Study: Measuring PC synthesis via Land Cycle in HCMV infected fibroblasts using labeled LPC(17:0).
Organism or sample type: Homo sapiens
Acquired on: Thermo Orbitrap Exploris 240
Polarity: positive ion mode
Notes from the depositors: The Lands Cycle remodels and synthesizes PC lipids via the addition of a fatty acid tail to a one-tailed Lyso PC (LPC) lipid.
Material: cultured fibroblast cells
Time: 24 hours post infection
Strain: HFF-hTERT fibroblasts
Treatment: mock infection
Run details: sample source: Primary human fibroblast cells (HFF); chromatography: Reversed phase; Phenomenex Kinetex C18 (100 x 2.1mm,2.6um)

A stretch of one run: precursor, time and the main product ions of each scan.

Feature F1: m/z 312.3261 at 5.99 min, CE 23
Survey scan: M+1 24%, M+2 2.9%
vs >60%: 312.3260

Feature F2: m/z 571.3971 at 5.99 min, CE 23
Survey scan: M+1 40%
vs >60%: 571.3964
w <5%: 191.2218 497.7050

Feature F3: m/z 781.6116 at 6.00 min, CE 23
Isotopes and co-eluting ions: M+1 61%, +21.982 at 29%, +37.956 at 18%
vs >60%: 184.0733
s 25-60%: 781.6113
m 5-25%: 763.6010

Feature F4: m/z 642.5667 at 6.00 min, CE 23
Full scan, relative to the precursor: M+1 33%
vs >60%: 102.1277 184.0731
s 25-60%: 135.0806 191.1064 316.2550

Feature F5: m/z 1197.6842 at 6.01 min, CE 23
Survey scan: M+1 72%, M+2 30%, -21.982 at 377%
vs >60%: 1197.6832
m 5-25%: 336.0663 884.6053 1179.6735
w <5%: 151.0021 168.1816 176.1955 267.2799 314.0643 406.3849 650.8798 676.8793 885.6069 1180.6758

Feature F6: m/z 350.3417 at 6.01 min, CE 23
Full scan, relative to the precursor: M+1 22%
vs >60%: 350.3416
w <5%: 68.8964 218.0315

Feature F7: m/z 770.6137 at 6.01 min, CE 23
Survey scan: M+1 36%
vs >60%: 102.1277 184.0733
s 25-60%: 711.4598
m 5-25%: 159.8360 332.0329 377.0981 463.4673 508.7085 564.1251 587.4651 629.5150

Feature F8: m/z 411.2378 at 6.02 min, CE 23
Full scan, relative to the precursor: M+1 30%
vs >60%: 411.2378
m 5-25%: 237.1120 293.1754 355.1754
w <5%: 128.9489 353.0379 361.0022

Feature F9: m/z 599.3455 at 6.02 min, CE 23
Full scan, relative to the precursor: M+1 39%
vs >60%: 314.0844 599.3462
s 25-60%: 590.3419
m 5-25%: 352.2213 459.5360 476.9774 590.8425

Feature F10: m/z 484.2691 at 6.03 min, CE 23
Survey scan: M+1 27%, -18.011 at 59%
vs >60%: 484.2748
m 5-25%: 63.8857 89.0598 102.9708 110.0906 133.0859 159.1419 254.0540 459.0007 467.3569

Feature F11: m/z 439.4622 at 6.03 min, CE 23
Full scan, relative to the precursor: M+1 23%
vs >60%: 50.0332 65.9884 76.0735 104.0537

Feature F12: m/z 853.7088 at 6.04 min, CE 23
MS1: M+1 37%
vs >60%: 117.0910 175.1328 184.0737
s 25-60%: 233.1752 541.3952
m 5-25%: 107.9671 203.0710 431.9622 596.2849 849.6489

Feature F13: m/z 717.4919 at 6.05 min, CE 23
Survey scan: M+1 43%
vs >60%: 183.0628
m 5-25%: 184.0733 214.0812 717.4871
w <5%: 76.0297 109.0261 159.0855 193.9363 224.0199 265.1050 297.2230 361.7200 377.1579 435.2362 451.2290 603.7689

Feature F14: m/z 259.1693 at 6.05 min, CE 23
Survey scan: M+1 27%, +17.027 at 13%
vs >60%: 259.1691
w <5%: 60.9515 111.9241 129.0543 203.1066

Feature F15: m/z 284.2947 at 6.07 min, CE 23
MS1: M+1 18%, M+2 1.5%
vs >60%: 284.2946

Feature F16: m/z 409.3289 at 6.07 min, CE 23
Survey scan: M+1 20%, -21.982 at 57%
vs >60%: 409.3288
w <5%: 153.0652 187.0150 191.0218 243.9571 315.8182

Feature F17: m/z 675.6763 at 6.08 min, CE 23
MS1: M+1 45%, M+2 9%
vs >60%: 184.0735 338.3424
s 25-60%: 321.3149
m 5-25%: 76.0773 77.0495 168.7979 185.0771 196.9958 264.7950 293.1577 403.3434

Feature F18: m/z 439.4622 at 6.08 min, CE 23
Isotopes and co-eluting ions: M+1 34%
vs >60%: 84.9720 90.0362 113.0218 127.8900 147.9365 222.7471 225.1642

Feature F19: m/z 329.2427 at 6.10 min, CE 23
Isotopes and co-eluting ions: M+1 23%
vs >60%: 329.2429
w <5%: 62.0573 118.0168 122.8886 177.9672 252.8547

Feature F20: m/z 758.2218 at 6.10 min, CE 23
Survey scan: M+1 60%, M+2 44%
vs >60%: 184.0732 299.0617
s 25-60%: 281.0508 355.0699 359.0284 415.0367 429.0884 503.1067
m 5-25%: 149.0451 167.0558 221.0845 225.0435 239.0943 295.1035 341.0185 617.5123 758.2215
w <5%: 475.0025

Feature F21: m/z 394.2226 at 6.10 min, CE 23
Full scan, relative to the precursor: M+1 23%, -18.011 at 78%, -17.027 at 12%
vs >60%: 92.9096 170.1929 362.3371

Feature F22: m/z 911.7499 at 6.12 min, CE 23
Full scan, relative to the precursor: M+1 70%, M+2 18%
vs >60%: 117.0909 175.1331
s 25-60%: 233.1750 291.2168 509.2047
m 5-25%: 113.0946 121.0017 353.3965

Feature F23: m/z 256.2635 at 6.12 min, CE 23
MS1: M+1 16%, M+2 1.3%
vs >60%: 256.2632

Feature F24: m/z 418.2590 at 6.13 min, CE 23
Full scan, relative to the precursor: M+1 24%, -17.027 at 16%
vs >60%: 63.0820 132.0787 228.7573 258.8409

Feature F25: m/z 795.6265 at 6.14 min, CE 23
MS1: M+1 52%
vs >60%: 184.0733
s 25-60%: 795.6271
m 5-25%: 777.6132

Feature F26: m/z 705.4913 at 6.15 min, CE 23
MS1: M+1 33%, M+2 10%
vs >60%: 183.0627
m 5-25%: 184.0739 214.0816 377.1577 451.2299 705.4948
w <5%: 106.8485 150.1004 155.9209 164.9214 320.7209 412.1807 423.2692 435.2352 632.3337

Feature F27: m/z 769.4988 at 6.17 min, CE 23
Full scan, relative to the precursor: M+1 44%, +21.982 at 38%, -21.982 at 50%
vs >60%: 445.2323
s 25-60%: 184.0733 431.2168 459.2478 769.5011
m 5-25%: 120.9659 311.2588 325.2737 339.2896
w <5%: 80.9481 275.0686 333.2407 361.2716 483.1277 573.1432 751.5873

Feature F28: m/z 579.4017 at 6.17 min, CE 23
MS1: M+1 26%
vs >60%: 63.0727 68.0014 102.0859 278.9441 303.7638 306.9861 381.3240 579.4067
s 25-60%: 158.8825

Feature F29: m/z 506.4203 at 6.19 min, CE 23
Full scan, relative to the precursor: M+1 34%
vs >60%: 56.8960 82.9270 92.9662 204.8815 317.0960

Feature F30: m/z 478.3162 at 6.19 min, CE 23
vs >60%: 107.8695 129.8367 161.0443 210.0638 262.9451 334.2870 372.3144 372.9430 376.2388 448.5457 459.2925
